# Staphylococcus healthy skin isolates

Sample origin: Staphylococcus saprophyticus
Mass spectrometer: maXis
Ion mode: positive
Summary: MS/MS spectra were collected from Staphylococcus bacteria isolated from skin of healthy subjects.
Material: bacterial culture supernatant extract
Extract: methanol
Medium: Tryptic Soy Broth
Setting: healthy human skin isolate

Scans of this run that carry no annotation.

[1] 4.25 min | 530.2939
    155.0747:100%
    174.0447:98%
    178.1130:75%
    187.0927:64%
    204.0706:78%
    217.1313:76%
    228.1338:72%
    229.1445:100%
    256.1207:90%
    299.1376:99%
    300.1307:59%
    308.1818:72%
    346.2294:64%
    376.1942:65%
    385.2268:80%
    398.2202:59%
    412.1331:71%
    466.0772:78%

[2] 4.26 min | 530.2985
    174.0934:15%
    183.1449:13%
    203.1042:12%
    212.1434:10%
    217.1231:12%
    223.1003:12%
    224.1454:13%
    229.1532:100%
    230.1523:25%
    241.1498:11%
    244.1169:16%
    271.1045:13%
    271.1423:18%
    301.1490:11%
    334.1058:11%
    527.2210:16%
    527.2874:26%
    530.2911:61%

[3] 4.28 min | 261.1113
    155.0782:52%
    233.1189:27%
    235.2285:93%
    245.0915:100%
    259.0969:42%

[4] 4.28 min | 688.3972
    169.1253:37%
    183.1006:30%
    183.1477:52%
    212.1002:40%
    229.1499:92%
    230.0996:48%
    244.1286:77%
    245.1147:33%
    248.0839:75%
    249.1590:100%
    314.1879:39%
    326.2127:43%
    327.1906:31%
    333.1636:36%
    343.1570:42%
    440.2396:59%
    512.3286:31%
    620.2718:34%

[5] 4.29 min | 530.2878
    154.0864:17%
    166.0835:58%
    171.0423:18%
    229.1519:100%
    230.1616:31%
    244.1252:18%
    255.1081:22%
    263.1195:18%
    264.1582:49%
    265.1671:19%
    267.0963:18%
    267.1650:24%
    286.1801:21%
    296.1539:16%
    298.1564:21%
    300.1407:21%
    302.1533:30%
    530.2937:60%

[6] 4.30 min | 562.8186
    118.0845:19%
    120.0752:29%
    193.0937:23%
    199.1413:61%
    217.1205:21%
    221.0945:19%
    227.1007:39%
    229.1539:85%
    230.1105:35%
    235.1443:23%
    245.1133:25%
    247.1186:22%
    296.1984:19%
    326.1660:20%
    344.1807:100%
    455.2612:33%
    472.2343:34%
    540.3143:21%

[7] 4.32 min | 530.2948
    127.0849:18%
    168.1211:15%
    173.0863:17%
    177.1155:19%
    183.1342:28%
    199.1104:25%
    205.0889:18%
    229.1496:100%
    230.1527:24%
    238.1527:18%
    266.1757:18%
    267.1490:18%
    268.1566:18%
    284.1506:23%
    303.1454:16%
    375.0538:17%
    503.1914:22%
    530.2878:44%

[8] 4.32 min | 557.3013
    86.0869:14%
    102.0549:14%
    160.0826:13%
    183.1520:16%
    199.1091:14%
    245.0192:15%
    245.1112:100%
    251.1078:14%
    252.0410:20%
    263.1408:67%
    326.2053:29%
    360.1949:57%
    362.1855:14%
    400.1896:14%
    424.1496:19%
    426.2071:14%
    455.2067:21%
    496.2431:15%

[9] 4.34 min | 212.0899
    86.0970:27%
    135.1146:24%
    154.0829:16%
    156.0788:17%
    168.0702:39%
    169.0780:71%
    183.1473:19%
    184.1474:17%
    193.0800:57%
    197.1040:16%
    209.8097:7%
    212.0877:100%

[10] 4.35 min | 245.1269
    120.0836:49%
    124.0834:39%
    173.0142:24%
    197.1288:24%
    217.1388:17%
    228.8294:5%
    245.1247:100%

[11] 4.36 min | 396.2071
    146.0571:20%
    166.0697:16%
    166.1252:16%
    167.0583:14%
    183.1511:27%
    184.1450:13%
    212.1383:16%
    229.1539:100%
    230.1555:13%
    250.1319:18%
    254.0835:16%
    258.0581:22%
    264.0589:14%
    277.1628:24%
    300.1715:17%
    325.1429:31%
    349.1862:14%
    353.1302:35%

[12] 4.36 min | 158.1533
    141.0840:4%
    158.1539:100%

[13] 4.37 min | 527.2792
    116.0713:40%
    148.0572:17%
    178.0614:16%
    200.0614:25%
    204.0940:14%
    206.0455:13%
    217.1336:14%
    228.9079:14%
    229.1518:100%
    244.1203:15%
    251.1166:13%
    273.1309:33%
    284.1425:14%
    299.1336:49%
    299.2600:15%
    398.1760:13%
    505.0296:14%
    524.2759:14%

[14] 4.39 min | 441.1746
    133.0529:21%
    183.1489:19%
    205.1964:25%
    211.1479:22%
    229.1593:19%
    230.1464:18%
    243.1519:23%
    245.0914:24%
    249.1239:18%
    262.1582:17%
    266.1199:88%
    268.1384:20%
    270.0782:21%
    286.1383:18%
    293.1314:24%
    294.1358:37%
    369.0731:18%
    441.1768:100%

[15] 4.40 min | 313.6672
    96.0807:4%
    116.0424:7%
    116.0692:100%
    159.0972:5%
    163.0596:4%
    183.1503:6%
    188.0424:12%
    205.0676:5%
    206.0592:9%
    211.1410:4%
    215.0912:5%
    231.1214:11%
    232.1180:4%
    273.1316:41%
    274.1368:13%
    275.1489:4%
    301.1251:23%
    302.1315:4%

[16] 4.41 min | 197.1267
    83.0827:4%
    95.0815:5%
    98.0597:3%
    124.1047:2%
    133.0964:3%
    154.0766:4%
    169.1025:4%
    169.1270:12%
    170.1326:2%
    174.9719:3%
    181.1511:3%
    195.1220:4%
    197.1244:100%

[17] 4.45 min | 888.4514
    229.1511:21%
    230.1524:5%
    286.1573:2%
    286.1783:5%
    287.1808:3%
    326.2028:3%
    344.1888:4%
    359.1569:11%
    365.1741:2%
    383.1497:3%
    383.2288:100%
    384.2287:35%
    506.2292:3%
    530.2913:3%
    603.2814:2%
    627.3509:3%
    660.3045:6%
    888.4533:18%

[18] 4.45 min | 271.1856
    95.0760:13%
    170.9711:11%
    177.0121:7%
    225.1028:10%
    253.1754:9%
    253.2276:9%
    254.1841:14%
    269.1898:13%
    269.2116:8%
    271.1852:100%

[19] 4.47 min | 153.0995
    123.0920:28%
    125.1205:22%
    134.8863:26%
    153.1016:100%

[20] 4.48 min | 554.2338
    116.0702:8%
    198.1382:9%
    210.1421:8%
    214.9921:6%
    223.1650:7%
    245.1087:10%
    263.1436:8%
    264.0850:13%
    264.1097:28%
    265.9863:6%
    280.1435:9%
    292.1064:100%
    293.0866:9%
    293.1129:13%
    324.1919:8%
    326.1980:9%
    552.1979:9%
    552.2791:8%

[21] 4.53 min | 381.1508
    105.0344:11%
    106.0308:6%
    107.0287:6%
    118.0840:10%
    171.1083:9%
    213.0879:5%
    217.1404:5%
    231.0910:9%
    231.1169:11%
    273.1336:5%
    278.2183:5%
    297.1452:5%
    301.1117:6%
    329.1516:5%
    348.1866:5%
    356.1508:6%
    363.1450:5%
    381.1520:100%

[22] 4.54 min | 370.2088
    178.0619:12%
    183.1468:20%
    188.0422:6%
    189.0472:4%
    206.0521:12%
    211.1412:15%
    217.0707:6%
    229.0798:4%
    229.1514:57%
    230.1580:6%
    231.1624:5%
    255.1293:4%
    273.1338:100%
    274.1397:15%
    301.1244:44%
    302.1360:7%
    342.2371:5%
    344.1159:3%

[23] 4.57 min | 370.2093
    160.0352:9%
    178.0632:11%
    183.1487:16%
    184.1409:8%
    187.1034:16%
    197.1129:8%
    206.0337:7%
    211.1292:16%
    229.1505:74%
    242.1441:7%
    273.0993:14%
    273.1317:100%
    274.1373:24%
    301.1234:18%
    302.1313:32%
    324.1706:9%
    348.1374:6%
    368.1580:6%

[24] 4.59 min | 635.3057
    120.0865:20%
    228.1400:23%
    229.1550:29%
    233.1040:15%
    233.1340:15%
    234.1373:19%
    261.1155:17%
    288.1681:16%
    305.0526:17%
    311.2101:15%
    314.1933:24%
    357.1780:100%
    376.1840:28%
    486.2548:15%
    520.2402:40%
    532.2607:16%
    537.3104:19%
    610.3345:16%

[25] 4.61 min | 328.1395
    170.1436:27%
    185.1666:97%
    201.0910:36%
    221.0787:54%
    223.9161:28%
    224.0973:26%
    225.1479:25%
    238.1117:30%
    244.1281:100%
    254.1159:27%
    259.1067:40%
    280.1130:38%
    286.0792:29%
    287.1323:27%
    289.1278:39%
    298.1352:52%
    310.1403:37%
    328.1364:56%

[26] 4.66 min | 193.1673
    192.1100:4%
    193.0474:5%
    193.0771:12%
    193.1098:6%
    193.1701:100%

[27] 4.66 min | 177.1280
    116.9585:17%
    135.0792:7%
    136.0790:10%
    149.0206:100%
    159.0822:13%
    167.0257:5%
    177.1292:37%

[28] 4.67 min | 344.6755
    102.0574:19%
    116.0688:100%
    117.0705:16%
    183.1444:57%
    201.0841:19%
    213.0903:28%
    222.0675:23%
    223.0712:17%
    229.1588:26%
    237.1651:24%
    240.0766:20%
    251.1621:27%
    268.0669:24%
    282.2100:16%
    316.1522:20%
    325.8347:17%
    335.1515:88%
    336.1570:25%

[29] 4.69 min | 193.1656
    121.0896:16%
    123.0625:13%
    138.1239:15%
    173.1105:16%
    193.1673:100%

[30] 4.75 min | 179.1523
    123.0920:16%
    133.0194:2%
    136.0992:2%
    179.1515:100%

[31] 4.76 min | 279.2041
    82.0154:44%
    149.0201:44%
    155.0858:27%
    170.9565:24%
    179.1008:16%
    182.1098:49%
    186.0012:24%
    186.1296:22%
    219.1069:31%
    233.1331:45%
    233.1535:51%
    237.1098:31%
    260.1775:31%
    261.2069:100%

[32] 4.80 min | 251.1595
    93.0634:7%
    205.1464:10%
    210.9378:9%
    229.9553:4%
    251.1580:100%

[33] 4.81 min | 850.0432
    197.1190:14%
    226.1393:17%
    229.1147:16%
    234.9534:18%
    235.1096:15%
    245.9386:16%
    246.9249:25%
    384.1629:16%
    398.1485:16%
    431.9338:15%
    474.9479:13%
    655.9763:26%
    675.9907:28%
    727.4808:16%
    808.0021:100%
    809.0002:25%
    809.0344:21%
    850.0333:91%

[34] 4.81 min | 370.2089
    86.0957:12%
    127.0869:9%
    163.0637:7%
    188.0435:11%
    206.0512:10%
    229.1192:10%
    229.1496:56%
    230.1581:21%
    231.1213:13%
    259.0977:11%
    273.1329:100%
    274.1389:15%
    287.0050:10%
    291.1974:11%
    301.1227:28%
    302.1288:22%
    328.1765:9%
    368.2499:9%

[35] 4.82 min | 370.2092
    118.0773:17%
    123.1121:12%
    164.1083:21%
    165.0540:13%
    170.0730:11%
    188.0459:25%
    229.1508:100%
    230.1514:38%
    231.1308:17%
    232.8933:17%
    273.1329:16%
    274.1388:11%
    280.1908:12%
    301.1247:29%
    328.0353:12%
    328.2145:16%
    365.1739:15%
    368.1693:12%

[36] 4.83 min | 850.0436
    175.9863:7%
    227.9261:12%
    230.9156:8%
    235.1261:6%
    248.9164:6%
    252.9180:9%
    264.9034:7%
    286.1909:6%
    299.9255:9%
    337.9521:8%
    368.8963:7%
    411.9347:7%
    675.8934:7%
    675.9548:6%
    808.0019:100%
    808.9954:15%
    809.9922:14%
    850.0529:33%

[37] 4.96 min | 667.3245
    120.0714:4%
    195.0592:4%
    212.1057:3%
    213.0647:7%
    217.1018:3%
    264.1129:42%
    265.1105:13%
    266.1187:5%
    291.0185:2%
    292.1084:100%
    293.1120:15%
    294.1136:3%
    328.1128:3%
    337.2007:3%
    337.9615:3%
    344.1837:3%
    430.2304:3%
    652.3626:3%

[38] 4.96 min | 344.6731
    86.0932:10%
    116.0404:12%
    116.0693:77%
    117.0720:10%
    183.1452:18%
    215.1114:12%
    222.0620:15%
    229.1380:12%
    229.1584:19%
    250.0614:13%
    251.0613:9%
    267.0816:39%
    268.0406:11%
    268.0661:41%
    302.0905:11%
    326.2573:19%
    335.1031:9%
    335.1491:100%

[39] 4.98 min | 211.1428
    81.0681:4%
    98.0891:4%
    110.0996:4%
    138.1252:3%
    166.1251:4%
    175.1098:3%
    183.1499:13%
    193.1779:3%
    206.0792:3%
    211.1407:100%

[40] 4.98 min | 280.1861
    219.0459:10%
    237.1137:7%
    253.0881:8%
    271.0986:3%
    278.1802:5%
    280.1843:100%

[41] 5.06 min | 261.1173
    101.0486:17%
    157.1272:11%
    207.1992:25%
    211.1151:13%
    242.0303:9%
    244.2324:20%
    259.1658:5%
    261.1212:100%

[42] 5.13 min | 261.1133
    178.9966:85%
    219.1118:53%
    239.0228:100%

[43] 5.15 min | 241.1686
    181.1255:3%
    194.1247:7%
    226.1382:8%
    241.1647:100%

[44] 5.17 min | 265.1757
    83.0739:10%
    121.0265:13%
    149.0610:10%
    205.1103:9%
    220.9822:7%
    233.1079:16%
    248.1772:6%
    263.2282:7%
    265.1724:100%

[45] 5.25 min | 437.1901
    116.0678:100%
    187.1072:73%
    194.1176:54%
    203.0204:32%
    221.1202:64%
    229.1529:40%
    267.2040:41%
    297.9883:31%
    300.0734:21%
    331.1958:45%
    337.1703:37%
    383.0836:65%
    421.2484:42%
    435.1467:68%
    435.2583:54%

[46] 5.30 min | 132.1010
    86.0768:6%
    86.0978:32%
    87.0976:28%
    105.0653:15%
    122.0777:5%
    132.0980:100%

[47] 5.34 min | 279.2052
    115.1105:40%
    140.0550:41%
    149.0246:100%
    185.1022:50%
    219.1746:40%
    233.1234:54%
    234.1355:52%
    236.2169:51%
    239.2377:41%
    247.1806:48%
    264.1443:33%

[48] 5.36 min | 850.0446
    211.0302:12%
    236.9285:15%
    245.9341:13%
    299.9100:9%
    337.9396:10%
    359.9180:11%
    370.9817:19%
    480.7303:11%
    563.9585:16%
    671.5513:10%
    675.9422:11%
    675.9838:34%
    693.5089:14%
    807.8945:13%
    808.0051:100%
    808.9538:14%
    809.0101:24%
    850.0442:42%

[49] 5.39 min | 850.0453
    234.0652:4%
    248.9152:5%
    268.9177:5%
    269.9275:5%
    273.0863:5%
    299.9291:5%
    319.9445:6%
    321.9312:4%
    377.0411:7%
    451.9392:10%
    495.1806:5%
    675.5785:6%
    675.9738:11%
    695.9596:9%
    808.0017:100%
    809.0117:11%
    809.9979:5%
    816.2129:5%

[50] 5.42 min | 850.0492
    228.9046:8%
    236.9521:7%
    299.1419:9%
    349.9378:9%
    437.2182:7%
    460.9228:8%
    462.0008:7%
    563.9080:10%
    583.9468:10%
    653.1188:7%
    675.9633:11%
    759.0383:9%
    807.8091:8%
    807.9359:12%
    807.9995:100%
    808.9938:19%
    824.3686:7%
    850.0388:31%

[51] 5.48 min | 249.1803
    191.0664:11%
    249.1822:100%

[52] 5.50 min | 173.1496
    89.0618:100%
    93.0699:40%
    103.0776:53%
    132.1065:49%
    132.8900:50%
    167.9202:46%

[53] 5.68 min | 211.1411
    98.0575:3%
    183.1258:3%
    183.1526:2%
    193.9479:4%
    195.0636:3%
    211.1410:100%

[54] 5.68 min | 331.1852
    150.0233:8%
    211.1370:11%
    214.1525:7%
    215.1534:8%
    254.0450:2%
    255.2330:17%
    285.1345:10%
    285.1735:11%
    313.2437:7%
    327.0941:7%
    331.1873:100%

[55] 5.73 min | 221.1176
    121.1012:5%
    137.0562:10%
    165.0563:9%
    166.0480:6%
    193.1174:15%
    202.1324:4%
    221.1140:100%

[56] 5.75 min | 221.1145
    125.0643:18%
    155.1355:11%
    165.0479:11%
    177.1350:14%
    178.9931:6%
    193.1063:12%
    198.9546:12%
    215.9871:11%
    221.1113:100%

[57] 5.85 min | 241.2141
    109.0993:15%
    123.1244:11%
    135.1137:10%
    241.2123:100%

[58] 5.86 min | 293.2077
    123.0883:5%
    219.0334:6%
    233.1273:5%
    289.0002:4%
    291.2422:26%
    293.2055:100%

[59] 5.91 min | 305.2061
    84.9306:12%
    109.0947:8%
    159.0572:9%
    261.1255:3%
    270.0455:9%
    278.2135:13%
    305.2062:100%

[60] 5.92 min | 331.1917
    157.1051:61%
    190.0163:53%
    233.1195:51%
    236.2166:43%
    253.2138:49%
    256.2359:72%
    271.2166:100%
    285.0267:26%
    329.0423:40%
